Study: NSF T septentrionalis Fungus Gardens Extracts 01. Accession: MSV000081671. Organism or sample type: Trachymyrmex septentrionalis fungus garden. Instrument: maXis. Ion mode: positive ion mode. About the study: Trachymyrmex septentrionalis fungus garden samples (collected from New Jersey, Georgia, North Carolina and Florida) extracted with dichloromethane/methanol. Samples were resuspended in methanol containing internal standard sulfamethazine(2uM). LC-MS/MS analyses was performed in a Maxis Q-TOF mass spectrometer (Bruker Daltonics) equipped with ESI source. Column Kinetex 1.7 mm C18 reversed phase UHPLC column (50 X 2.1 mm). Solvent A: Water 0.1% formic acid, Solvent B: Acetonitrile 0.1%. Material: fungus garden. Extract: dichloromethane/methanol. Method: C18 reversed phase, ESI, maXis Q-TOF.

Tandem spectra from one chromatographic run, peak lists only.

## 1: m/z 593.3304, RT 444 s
(191.141,0.11), (215.095,0.08), (238.009,0.08), (264.986,0.08), (317.161,0.07), (317.321,0.09), (350.144,0.08), (361.744,0.09), (363.832,0.08), (371.156,0.08), (375.153,0.07), (378.074,0.07), (396.163,0.11), (411.214,0.09), (420.251,0.07), (423.267,0.06), (428.081,0.13), (430.278,0.07), (467.322,0.06), (479.266,0.08), (481.270,0.09), (489.266,0.14), (502.334,0.12), (518.111,0.07), (535.817,0.09), (538.304,0.07), (551.223,0.08), (593.333,1.00)

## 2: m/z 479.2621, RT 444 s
(183.083,0.06), (184.084,0.07), (189.052,0.67), (190.054,0.10), (205.028,0.13), (206.040,0.18), (241.207,0.06), (255.001,0.05), (296.184,0.11), (301.168,0.09), (303.159,0.07), (305.215,0.05), (311.268,0.05), (317.154,0.09), (318.163,0.14), (319.167,0.24), (325.212,0.07), (334.944,0.06), (350.150,1.00), (351.157,0.27), (352.158,0.07), (353.205,0.06), (366.130,0.09), (367.135,0.53), (368.142,0.08), (369.135,0.07), (371.219,0.12), (479.264,0.43)

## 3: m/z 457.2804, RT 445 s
(175.111,0.04), (179.051,0.11), (180.053,0.05), (183.048,0.06), (204.144,0.05), (277.163,0.92), (278.167,0.11), (279.167,0.05), (295.173,1.00), (296.171,0.16), (297.177,0.09)

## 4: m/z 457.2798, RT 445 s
(179.052,0.23), (201.127,0.04), (243.171,0.04), (277.161,0.91), (278.165,0.16), (279.160,0.04), (295.172,1.00), (296.176,0.19), (297.171,0.06)

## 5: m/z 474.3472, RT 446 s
(167.061,0.18), (179.053,0.08), (189.051,0.14), (201.131,0.16), (231.221,0.17), (236.171,0.10), (251.039,0.14), (267.067,0.11), (277.169,0.35), (277.206,0.10), (278.165,0.10), (285.257,0.09), (295.172,1.00), (296.173,0.65), (297.171,0.09), (307.803,0.05), (310.088,0.08), (313.273,0.06), (315.173,0.07), (331.138,0.08), (354.919,0.08), (361.248,0.10), (387.966,0.18), (418.129,0.10), (432.212,0.10), (437.209,0.10), (455.329,0.07), (472.110,0.06)

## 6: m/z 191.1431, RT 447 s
(175.112,0.28), (176.115,0.10), (191.141,1.00)

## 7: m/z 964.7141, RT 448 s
(233.176,0.97), (271.157,0.49), (280.145,0.78), (283.019,0.62), (305.180,0.44), (323.037,0.52), (367.899,0.48), (444.269,0.50), (448.124,0.49), (461.300,0.62), (470.323,0.44), (538.515,0.56), (568.196,0.55), (575.499,0.44), (621.864,0.49), (627.297,0.64), (628.186,0.59), (643.778,0.80), (668.403,0.68), (701.307,1.00), (732.123,0.58), (744.031,0.53), (774.012,0.57), (804.539,0.59), (831.705,0.58), (879.474,0.44), (913.989,0.48), (942.118,0.61)

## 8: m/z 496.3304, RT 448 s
(240.153,0.02), (255.164,0.03), (262.795,0.03), (271.212,0.05), (312.199,0.05), (313.278,0.05), (319.001,0.03), (350.998,0.03), (371.231,0.07), (374.859,0.03), (387.232,0.06), (389.253,0.13), (394.355,0.03), (415.190,0.05), (429.280,0.04), (436.866,0.02), (441.784,0.04), (445.277,0.03), (447.294,0.03), (455.203,0.04), (464.276,0.03), (480.339,0.04), (493.332,0.06), (493.567,0.02), (493.823,0.04), (494.587,0.02), (494.830,0.04), (496.327,1.00)

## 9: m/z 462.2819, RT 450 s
(168.888,0.13), (181.118,0.16), (190.113,0.13), (199.146,0.13), (207.059,0.13), (207.117,0.18), (208.133,0.20), (218.081,0.13), (226.191,0.13), (235.143,0.15), (237.115,0.18), (261.112,0.13), (270.859,0.12), (271.243,0.15), (283.035,0.12), (286.955,0.13), (289.209,0.12), (290.141,0.26), (300.049,0.50), (301.053,0.12), (302.041,0.15), (334.333,0.13), (347.154,0.24), (350.159,0.24), (396.341,0.14), (402.270,0.34), (403.263,0.16), (462.278,1.00)

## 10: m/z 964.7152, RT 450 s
(305.185,0.77), (331.228,0.61), (352.274,0.75), (355.061,0.69), (356.206,0.60), (369.190,0.55), (376.264,0.57), (432.666,0.65), (511.337,0.67), (512.252,0.65), (551.246,1.00), (555.287,0.73), (555.703,0.69), (556.358,0.60), (704.267,0.64), (720.487,0.70), (745.241,0.51), (755.429,0.61), (765.429,0.60), (809.582,0.74), (835.480,0.75), (842.444,0.87), (852.313,0.63), (896.502,0.73), (905.468,0.55), (932.415,0.51), (949.114,0.70), (954.424,0.65)

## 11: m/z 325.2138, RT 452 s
(186.217,0.62), (205.057,0.88), (233.070,0.57), (307.180,0.35), (322.203,0.83), (325.217,1.00)

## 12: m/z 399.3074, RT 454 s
(179.090,0.09), (191.142,0.07), (211.151,0.09), (223.061,0.08), (230.075,0.07), (255.201,0.06), (264.266,0.10), (264.998,0.10), (279.110,0.05), (289.188,0.07), (305.189,0.07), (311.144,0.06), (323.108,0.08), (323.204,0.06), (325.219,0.08), (331.163,0.07), (336.237,0.09), (337.202,0.12), (341.167,0.05), (341.226,0.08), (359.184,0.19), (359.260,0.08), (360.211,0.05), (379.320,0.05), (384.323,0.06), (387.174,0.06), (397.247,0.06), (399.306,1.00)

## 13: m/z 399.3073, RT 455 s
(184.142,0.07), (207.029,0.11), (228.063,0.12), (246.991,0.07), (259.118,0.06), (274.062,0.10), (281.112,0.08), (306.990,0.09), (312.148,0.07), (319.187,0.07), (322.220,0.05), (337.204,0.11), (338.205,0.13), (339.106,0.09), (341.182,0.31), (345.282,0.05), (351.110,0.08), (357.140,0.08), (369.183,0.09), (370.181,0.06), (375.151,0.16), (376.169,0.05), (377.189,0.07), (399.307,1.00)

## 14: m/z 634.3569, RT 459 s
(207.103,0.09), (214.158,0.18), (242.151,0.16), (243.115,0.14), (252.270,0.09), (260.170,0.31), (278.177,0.14), (307.174,0.09), (311.204,0.16), (320.188,0.18), (332.982,0.12), (333.218,0.13), (333.247,0.11), (353.271,0.11), (359.187,0.18), (367.107,0.11), (387.987,0.10), (392.296,0.09), (398.228,0.10), (454.293,0.21), (479.111,0.11), (514.115,0.11), (514.288,0.10), (563.195,0.09), (574.331,0.26), (575.261,0.09), (631.500,0.14), (634.357,1.00)

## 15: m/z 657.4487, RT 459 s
(283.264,0.07), (325.215,1.00), (326.220,0.16), (355.219,0.08), (357.153,0.09), (375.162,0.10)

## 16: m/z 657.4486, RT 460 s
(251.161,0.09), (255.158,0.05), (264.237,0.04), (291.264,0.05), (325.214,1.00), (326.215,0.13), (327.232,0.07), (337.097,0.06), (339.212,0.05), (350.272,0.06), (355.162,0.04), (355.221,0.04), (364.253,0.07), (371.187,0.05), (375.169,0.18), (377.260,0.09), (401.145,0.04), (417.057,0.05), (417.278,0.05), (455.147,0.05), (539.433,0.05), (540.188,0.04), (549.032,0.07), (582.235,0.05), (601.165,0.06), (605.249,0.05), (623.391,0.04)

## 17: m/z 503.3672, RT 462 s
(181.985,0.65), (190.116,0.80), (205.181,0.42), (218.013,0.49), (221.110,0.68), (230.043,0.49), (233.181,1.00), (245.221,0.49), (253.153,0.95), (261.118,0.61), (272.019,0.50), (273.187,0.88), (310.239,0.54), (334.126,0.42), (337.171,0.44), (342.188,0.65), (353.236,0.86), (357.924,0.49), (368.275,0.54), (377.268,0.52), (378.270,0.68), (378.300,0.59), (417.857,0.45), (422.311,0.42), (431.865,0.57), (459.337,0.50), (463.293,0.42), (501.318,0.47)

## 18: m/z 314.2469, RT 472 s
(174.093,0.05), (188.105,0.08), (189.116,0.21), (190.121,0.07), (214.160,0.03), (228.179,0.04), (237.162,0.02), (244.169,0.04), (268.099,0.04), (268.279,0.04), (314.245,1.00)

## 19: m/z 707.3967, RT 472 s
(184.073,0.02), (267.040,0.03), (268.130,0.03), (278.869,0.05), (282.993,0.03), (289.022,0.03), (292.201,0.03), (300.264,0.04), (315.206,0.03), (319.199,0.03), (337.196,0.03), (355.252,0.04), (357.208,0.04), (404.903,0.05), (413.246,0.03), (461.322,0.02), (499.142,0.03), (519.044,0.03), (547.217,0.02), (558.286,0.02), (649.359,0.03), (656.052,0.03), (670.432,0.03), (675.371,0.02), (704.907,0.03), (705.521,0.04), (705.622,0.04), (707.394,1.00)

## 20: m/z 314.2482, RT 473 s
(188.104,0.11), (189.118,0.35), (190.120,0.19), (216.178,0.10), (232.164,0.12), (255.214,0.13), (257.241,0.12), (309.147,0.09), (312.322,0.11), (314.247,1.00)

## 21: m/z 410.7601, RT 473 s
(185.075,0.13), (187.034,0.08), (219.208,0.08), (221.132,0.09), (228.032,0.10), (234.138,0.07), (235.144,0.07), (249.154,0.07), (260.177,0.08), (268.184,0.10), (278.197,0.07), (307.262,0.08), (319.192,0.45), (320.204,0.12), (321.217,0.07), (322.225,0.05), (337.205,1.00), (338.210,0.20), (339.220,0.05), (355.216,0.04), (373.237,0.05), (393.319,0.13), (409.191,0.09)

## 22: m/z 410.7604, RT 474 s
(173.097,0.13), (181.027,0.26), (181.100,0.11), (187.111,0.13), (197.135,0.16), (214.139,0.11), (229.161,0.44), (253.159,0.17), (253.197,0.12), (276.190,0.11), (299.196,0.13), (301.138,0.18), (303.134,0.13), (315.156,0.11), (319.193,0.41), (335.190,0.12), (337.204,1.00), (341.213,0.19), (353.294,0.16), (355.214,0.14), (356.220,0.23), (357.233,0.27), (369.267,0.12), (375.306,0.18), (388.963,0.14), (392.299,0.20), (395.154,0.11), (409.176,0.12)

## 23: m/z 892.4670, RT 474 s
(177.160,0.10), (184.082,0.16), (277.217,0.12), (281.112,0.13), (286.995,0.12), (339.211,0.17), (341.306,0.12), (440.231,0.11), (475.959,0.16), (518.282,0.13), (536.240,0.10), (552.215,0.12), (556.347,0.12), (597.321,0.12), (616.270,0.18), (639.285,0.11), (649.867,0.11), (663.307,0.13), (666.318,0.12), (721.310,0.13), (745.474,0.31), (772.434,0.15), (789.446,0.14), (796.509,0.10), (804.539,0.24), (832.444,0.20), (854.126,0.13), (892.464,1.00)

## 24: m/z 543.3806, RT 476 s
(215.160,0.12), (225.965,0.07), (242.145,0.11), (271.208,0.09), (273.165,0.08), (274.160,0.07), (295.148,0.09), (313.226,0.08), (331.208,0.17), (353.181,0.09), (355.278,0.08), (363.163,0.11), (371.238,0.08), (380.210,0.12), (389.247,0.31), (407.271,0.10), (420.221,0.08), (429.272,0.19), (431.216,0.08), (447.292,1.00), (448.292,0.09), (450.369,0.16), (453.266,0.09), (468.820,0.09), (505.329,0.31), (508.267,0.08), (508.380,0.08), (541.319,0.11)

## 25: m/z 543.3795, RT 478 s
(197.116,0.08), (231.161,0.08), (252.191,0.14), (255.154,0.15), (313.195,0.29), (329.203,0.10), (331.207,0.51), (368.274,0.10), (371.235,0.10), (389.188,0.07), (389.251,1.00), (390.251,0.16), (411.266,0.08), (412.291,0.09), (425.312,0.08), (429.149,0.11), (429.278,0.14), (432.471,0.13), (447.294,0.88), (448.298,0.25), (483.257,0.07), (487.322,0.08), (497.425,0.09), (504.329,0.12), (505.338,0.28), (506.380,0.08), (525.361,0.10), (541.423,0.11)

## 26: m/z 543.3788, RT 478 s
(249.147,0.12), (251.186,0.11), (273.175,0.14), (291.223,0.13), (309.235,0.15), (313.193,0.41), (339.232,0.13), (371.240,0.48), (376.316,0.10), (389.251,1.00), (390.335,0.09), (424.475,0.12), (426.942,0.13), (429.282,0.10), (430.281,0.18), (445.098,0.10), (445.293,0.16), (447.293,0.68), (448.292,0.41), (449.301,0.10), (480.501,0.13), (485.243,0.11), (487.323,0.21), (505.329,0.42), (505.376,0.27), (506.331,0.17), (509.338,0.10), (541.323,0.20)

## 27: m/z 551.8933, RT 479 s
(194.104,0.42), (208.131,0.23), (281.166,0.51), (283.265,0.30), (295.324,0.32), (305.248,0.28), (309.171,0.27), (331.208,0.51), (337.206,0.34), (340.320,0.66), (366.337,0.25), (372.247,0.44), (389.252,0.39), (447.288,0.52), (448.293,0.61), (456.084,0.26), (465.150,0.33), (475.260,0.25), (481.296,0.29), (482.301,0.31), (483.369,0.27), (492.792,0.34), (497.288,0.28), (502.325,0.40), (503.337,0.35), (505.324,1.00), (505.369,0.24), (543.752,0.31)

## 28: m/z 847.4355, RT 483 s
(184.069,0.02), (186.080,0.01), (212.139,0.01), (229.069,0.01), (234.218,0.01), (276.089,0.01), (304.041,0.01), (308.162,0.01), (308.292,0.01), (309.277,0.01), (335.160,0.01), (337.271,0.01), (408.105,0.01), (481.289,0.02), (482.306,0.01), (495.054,0.01), (521.697,0.01), (575.510,0.01), (589.521,0.01), (648.343,0.01), (752.537,0.01), (808.001,0.16), (808.647,0.01), (809.003,0.04), (821.636,0.01), (844.511,0.01), (845.565,0.01), (847.431,1.00)

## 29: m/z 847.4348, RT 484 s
(210.127,0.02), (211.130,0.02), (229.142,0.02), (244.939,0.01), (283.021,0.01), (313.192,0.01), (335.159,0.01), (358.173,0.02), (373.126,0.02), (422.260,0.01), (439.296,0.01), (481.287,0.01), (502.336,0.02), (515.724,0.02), (563.281,0.01), (574.225,0.01), (597.508,0.02), (610.208,0.01), (652.976,0.02), (748.432,0.01), (754.487,0.01), (787.475,0.01), (788.477,0.01), (808.002,0.25), (809.011,0.03), (826.459,0.01), (838.433,0.01), (847.434,1.00)

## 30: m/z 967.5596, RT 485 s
(229.138,0.03), (342.141,0.05), (349.020,0.03), (349.243,0.03), (354.200,0.04), (439.276,0.03), (502.319,0.04), (502.361,0.04), (540.306,0.03), (553.329,0.03), (573.224,0.04), (578.557,0.03), (598.500,0.03), (681.353,0.04), (713.424,0.03), (735.444,0.03), (745.479,0.04), (746.467,0.03), (754.452,0.03), (796.678,0.03), (802.483,0.03), (804.548,0.03), (817.253,0.03), (823.646,0.03), (914.441,0.04), (933.482,0.04), (965.588,0.03), (967.557,1.00)

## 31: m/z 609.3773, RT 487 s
(173.106,0.43), (187.146,0.52), (235.129,0.40), (245.229,0.53), (250.072,0.53), (253.145,1.00), (261.221,0.50), (262.087,0.70), (281.073,0.42), (283.256,0.52), (284.273,0.41), (304.196,0.42), (307.267,0.59), (308.263,0.91), (319.190,0.43), (325.211,0.42), (326.299,0.46), (333.211,0.48), (337.272,0.42), (341.207,0.52), (342.208,0.44), (421.243,0.54), (439.318,0.44), (463.397,0.49), (481.280,0.47), (547.852,0.42), (549.508,0.42), (609.381,0.47)

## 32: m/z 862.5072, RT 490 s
(235.105,0.10), (262.048,0.13), (271.236,0.11), (283.019,0.11), (315.960,0.11), (469.318,0.09), (483.297,0.12), (502.336,0.22), (524.349,0.12), (575.285,0.11), (583.417,0.09), (585.222,0.12), (591.324,0.10), (599.503,0.34), (600.511,0.71), (604.552,0.11), (621.481,0.62), (622.493,0.22), (623.487,0.15), (744.444,0.10), (745.481,0.83), (746.487,0.43), (747.481,0.24), (804.554,1.00), (804.683,0.10), (805.557,0.88), (806.563,0.40), (824.466,0.12)

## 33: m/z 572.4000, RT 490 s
(233.177,0.21), (255.158,0.25), (266.140,0.27), (267.143,0.19), (291.154,0.35), (313.199,0.19), (315.204,0.16), (322.201,0.14), (323.203,0.15), (331.203,0.19), (350.072,0.14), (363.272,0.18), (368.351,0.19), (369.350,0.33), (371.246,0.27), (372.250,0.14), (389.255,0.91), (421.248,0.14), (447.293,1.00), (447.376,0.20), (448.297,0.37), (492.137,0.17), (502.341,0.15), (503.318,0.44), (505.329,0.44), (563.378,0.50), (564.379,0.28), (569.358,0.18)

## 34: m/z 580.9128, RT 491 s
(190.125,0.16), (218.848,0.29), (233.167,0.20), (273.203,0.19), (291.216,0.24), (312.201,0.22), (313.192,0.23), (329.210,0.17), (331.210,0.38), (338.197,0.16), (366.331,0.26), (370.222,0.38), (372.248,0.20), (374.008,0.20), (387.231,0.25), (388.245,0.21), (389.251,1.00), (447.291,0.84), (448.296,0.22), (463.268,0.15), (488.256,0.19), (505.328,0.57), (516.209,0.16), (562.357,0.27), (563.379,0.25), (565.388,0.20), (577.334,0.16), (579.362,0.21)

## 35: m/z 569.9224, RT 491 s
(233.173,0.08), (251.183,0.08), (257.138,0.09), (266.135,0.28), (291.160,0.09), (311.295,0.09), (313.198,0.09), (331.213,0.09), (361.232,0.07), (368.351,1.00), (369.356,0.30), (371.237,0.06), (387.284,0.06), (389.254,0.29), (394.367,0.16), (444.243,0.06), (447.288,0.32), (448.294,0.11), (450.426,0.07), (487.328,0.07), (502.321,0.09), (503.321,0.08), (505.332,0.23), (506.344,0.11), (545.362,0.12), (549.386,0.06), (563.371,0.12), (564.373,0.08)

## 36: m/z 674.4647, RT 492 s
(201.083,0.04), (267.122,0.95), (268.126,0.28), (285.130,0.05), (323.184,1.00), (324.191,0.37), (337.209,0.04), (379.247,0.10), (380.252,0.06), (383.235,0.04), (415.179,0.48), (416.172,0.07), (433.184,0.28), (434.196,0.11), (471.238,0.27), (489.246,0.06), (491.209,0.07), (527.296,0.45), (528.297,0.12), (529.303,0.05), (575.503,0.12), (577.500,0.06), (603.821,0.05), (670.918,0.04)

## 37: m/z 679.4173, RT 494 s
(184.074,0.09), (221.108,0.07), (239.129,0.07), (245.108,0.09), (251.130,0.07), (264.266,0.11), (283.264,0.09), (286.243,0.08), (325.164,0.07), (325.192,0.07), (328.038,0.11), (338.203,0.07), (394.348,0.05), (395.978,0.06), (418.257,0.07), (450.186,0.05), (505.243,0.06), (513.083,0.05), (514.299,0.05), (538.299,0.06), (552.334,0.05), (578.520,0.07), (587.710,0.06), (612.419,0.07), (621.375,0.07), (624.142,0.05), (677.079,0.12), (679.412,1.00)

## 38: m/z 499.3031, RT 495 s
(181.123,0.04), (197.084,0.05), (203.071,0.04), (208.129,0.17), (223.122,0.05), (236.129,0.15), (243.206,0.05), (249.154,0.03), (253.177,0.04), (319.197,0.02), (344.251,0.02), (438.263,0.02), (495.950,0.02), (497.327,0.23), (499.303,1.00)

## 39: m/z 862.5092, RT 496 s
(202.984,0.06), (262.050,0.07), (265.251,0.05), (290.037,0.04), (375.311,0.04), (388.246,0.05), (477.233,0.04), (502.333,0.04), (519.180,0.06), (536.268,0.04), (575.493,0.06), (592.252,0.04), (599.501,0.18), (600.493,0.08), (601.507,0.10), (602.448,0.04), (621.484,0.50), (622.480,0.14), (623.501,0.13), (745.476,0.51), (746.488,0.30), (747.485,0.11), (799.825,0.05), (804.552,1.00), (805.555,0.31), (806.555,0.09), (826.443,0.06), (835.914,0.05)

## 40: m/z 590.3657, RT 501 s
(177.050,0.26), (190.128,0.14), (217.123,0.15), (234.147,0.16), (244.133,0.31), (247.057,0.22), (261.151,0.18), (262.136,0.16), (280.155,0.44), (281.138,0.16), (281.163,0.20), (289.283,0.11), (305.137,0.18), (352.184,0.12), (403.204,0.14), (414.261,0.15), (418.225,0.23), (419.215,0.16), (466.717,0.12), (470.387,0.15), (471.329,0.19), (478.226,0.18), (502.323,0.15), (528.325,0.18), (530.346,0.62), (531.344,0.27), (588.352,0.35), (590.366,1.00)

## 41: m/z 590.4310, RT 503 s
(216.141,0.20), (244.121,0.13), (246.148,0.22), (262.143,0.41), (263.142,0.13), (277.089,0.15), (280.156,0.22), (281.153,0.14), (297.276,0.12), (302.072,0.25), (309.222,0.24), (333.128,0.16), (397.263,0.13), (412.765,0.17), (418.212,0.21), (422.248,0.18), (460.259,0.16), (470.315,0.21), (478.232,0.24), (487.271,0.13), (518.907,0.20), (530.351,1.00), (531.336,0.26), (532.352,0.12), (556.439,0.20), (570.567,0.17), (587.391,0.14), (588.357,0.21)

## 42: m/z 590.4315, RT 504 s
(191.140,0.19), (217.139,0.16), (237.080,0.18), (245.228,0.15), (262.126,0.18), (278.154,0.16), (280.150,0.42), (281.132,0.20), (281.157,0.35), (298.165,0.20), (300.181,0.19), (303.293,0.15), (306.142,0.23), (309.226,0.19), (350.269,0.18), (352.229,0.16), (357.218,0.21), (377.159,0.16), (455.229,0.21), (470.319,0.25), (471.325,0.19), (479.227,0.16), (530.346,1.00), (531.350,0.61), (533.354,0.15), (588.337,0.27), (588.390,0.24), (590.433,0.22)

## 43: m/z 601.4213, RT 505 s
(211.060,0.17), (221.085,0.26), (233.174,0.39), (262.099,0.14), (291.225,0.33), (313.201,0.37), (331.202,0.44), (332.215,0.14), (387.237,0.20), (389.251,0.72), (390.247,0.53), (409.273,0.30), (413.215,0.15), (445.275,0.46), (446.274,0.14), (447.286,0.68), (448.298,0.32), (461.329,0.14), (505.330,1.00), (506.346,0.14), (542.356,0.14), (543.369,0.39), (561.349,0.26), (562.358,0.28), (563.373,0.40), (564.379,0.14), (565.395,0.17), (572.502,0.14)

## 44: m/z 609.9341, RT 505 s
(199.973,0.17), (215.161,0.21), (230.902,0.17), (233.177,0.31), (234.179,0.21), (239.130,0.29), (257.137,0.17), (283.260,0.34), (296.180,0.18), (307.151,0.19), (313.197,0.37), (331.209,0.39), (371.227,0.20), (389.252,1.00), (390.249,0.33), (397.696,0.20), (418.283,0.24), (423.303,0.24), (445.279,0.41), (447.294,0.76), (448.288,0.22), (502.316,0.17), (503.336,0.23), (505.338,0.90), (563.382,0.43), (606.226,0.22), (606.605,0.20), (607.367,0.32)

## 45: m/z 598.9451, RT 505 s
(221.085,0.13), (233.171,0.17), (237.160,0.17), (271.132,0.12), (313.203,0.28), (314.207,0.16), (328.225,0.11), (331.212,0.40), (381.277,0.12), (389.254,0.44), (390.264,0.14), (425.304,0.12), (429.275,0.16), (440.318,0.16), (447.290,1.00), (448.300,0.34), (503.319,0.18), (504.320,0.14), (505.339,0.33), (506.330,0.16), (554.398,0.12), (561.375,0.11), (562.365,0.11), (563.378,0.37), (564.387,0.18), (583.415,0.17), (585.353,0.14), (596.335,0.14)

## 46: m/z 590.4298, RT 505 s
(177.056,0.69), (206.107,0.26), (233.123,0.22), (233.182,0.21), (235.240,0.18), (251.186,0.39), (263.044,0.19), (277.100,0.19), (277.151,0.20), (280.156,0.33), (281.155,0.16), (298.172,0.14), (303.148,0.13), (324.143,0.20), (367.262,0.24), (399.401,0.32), (416.198,0.20), (425.306,0.20), (479.228,0.27), (529.315,0.21), (530.339,1.00), (531.345,0.32), (570.538,0.29), (587.408,0.41), (587.543,0.14), (588.356,0.34), (588.412,0.44), (588.508,0.20)

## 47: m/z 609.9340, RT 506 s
(173.120,0.46), (207.139,0.28), (233.174,0.61), (235.246,0.40), (267.155,0.23), (283.262,0.22), (313.158,0.23), (313.197,0.70), (314.209,0.32), (315.209,0.23), (331.207,0.58), (371.235,0.28), (372.246,0.32), (389.252,0.87), (390.257,0.29), (447.289,0.83), (448.297,0.39), (481.332,0.24), (505.327,1.00), (505.456,0.23), (506.348,0.30), (508.347,0.23), (544.502,0.22), (546.381,0.22), (561.362,0.38), (563.383,0.45), (563.557,0.26), (608.342,0.33)

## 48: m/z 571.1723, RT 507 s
(174.031,0.06), (185.104,0.08), (235.131,0.07), (244.015,0.08), (256.220,0.09), (260.172,0.07), (261.068,0.07), (289.927,0.10), (295.191,0.08), (313.200,0.11), (314.297,0.08), (315.239,0.08), (317.245,0.18), (327.232,0.08), (331.172,0.06), (331.218,0.22), (333.239,0.09), (339.302,0.10), (351.214,0.07), (384.328,0.08), (399.028,0.20), (404.199,0.15), (405.150,0.08), (502.324,0.10), (551.516,0.17), (569.309,0.07), (569.533,1.00), (571.175,0.41)

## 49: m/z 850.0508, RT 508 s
(202.085,0.04), (248.081,0.06), (357.203,0.05), (427.288,0.05), (451.265,0.05), (486.386,0.05), (502.334,0.05), (507.154,0.05), (575.504,0.24), (576.496,0.11), (589.518,0.07), (590.351,0.05), (599.268,0.05), (737.355,0.04), (745.466,0.05), (778.489,0.04), (782.565,0.09), (788.437,0.08), (803.532,0.04), (808.000,1.00), (809.006,0.05), (847.538,0.04), (848.473,0.16)

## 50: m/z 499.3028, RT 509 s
(175.108,0.02), (181.100,0.01), (195.055,0.01), (206.118,0.01), (221.085,0.02), (236.125,0.01), (245.134,0.02), (331.162,0.02), (335.220,0.12), (336.234,0.03), (339.186,0.01), (343.203,0.01), (348.226,0.01), (359.772,0.02), (362.102,0.01), (382.363,0.01), (387.227,0.02), (408.283,0.02), (442.294,0.03), (447.736,0.01), (459.805,0.01), (497.264,0.01), (497.304,0.02), (499.303,1.00)

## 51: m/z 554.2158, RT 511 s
(223.064,0.40), (225.044,0.32), (239.143,1.00), (240.149,0.16), (241.150,0.10), (245.142,0.06), (267.002,0.07), (268.995,0.07), (281.050,0.11), (285.008,0.26), (286.016,0.07), (287.009,0.07), (299.064,0.46), (300.070,0.12), (301.060,0.12), (303.020,0.08), (316.095,0.12), (341.021,0.11), (355.068,0.56), (356.069,0.24), (356.116,0.07), (357.065,0.13), (357.189,0.05), (359.027,0.16), (373.088,0.06), (387.229,0.07), (498.153,0.10), (554.216,0.18)
